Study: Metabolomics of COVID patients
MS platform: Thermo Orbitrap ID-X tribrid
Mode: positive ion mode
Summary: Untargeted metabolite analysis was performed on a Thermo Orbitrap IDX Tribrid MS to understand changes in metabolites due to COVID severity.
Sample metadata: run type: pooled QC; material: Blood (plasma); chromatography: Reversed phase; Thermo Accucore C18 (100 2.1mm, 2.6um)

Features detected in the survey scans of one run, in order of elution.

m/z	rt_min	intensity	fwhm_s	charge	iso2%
260.6390	11.47	2.2e5	12	-	-
531.3241	11.47	2.1e5	5	2	-
293.1360	11.47	2.0e5	11	-	-
468.7851	11.47	1.7e5	9	-	-
409.1830	11.47	1.6e5	6	-	-
347.0127	11.47	1.5e5	34	-	-
267.2683	11.48	1.1e6	6	1	-
205.0819	11.48	4.3e5	184	-	-
463.2361	11.48	4.0e5	10	1	-
323.1466	11.48	2.7e5	16	-	-
447.2606	11.48	2.4e5	7	-	-
549.4546	11.49	6.2e5	7	2	-
95.3251	11.49	2.3e5	8	-	-
97.1014	11.49	2.1e5	7	-	-
451.8134	11.49	1.9e5	6	-	-
399.1989	11.49	1.6e5	17	-	-
307.1517	11.49	1.5e5	13	-	-
195.0740	11.50	3.9e5	10	-	-
736.5969	11.50	3.5e5	3	2	-
95.3242	11.50	2.7e5	7	-	-
355.1727	11.50	2.3e5	15	-	-
327.1780	11.50	2.2e5	17	-	-
327.1415	11.50	2.2e5	15	-	-
317.1207	11.50	2.0e5	18	-	-
380.2853	11.50	1.9e5	7	-	-
445.2740	11.51	2.7e5	9	-	-
295.1153	11.51	2.3e5	18	-	-
281.1360	11.51	2.1e5	9	-	-
271.1153	11.51	2.0e5	15	-	-
88.0395	11.51	1.9e5	24	-	-
225.0733	11.51	1.8e5	10	-	-
439.2302	11.51	1.6e5	8	-	-
343.3114	11.52	3.4e5	6	-	-
253.1410	11.52	2.6e5	15	-	-
114.0663	11.52	2.1e5	25	-	-
337.1622	11.52	2.0e5	21	-	-
309.1309	11.52	1.8e5	26	-	-
81.0701	11.52	1.7e5	11	-	-
83.0858	11.52	1.7e5	6	-	-
434.3472	11.52	1.6e5	7	-	-
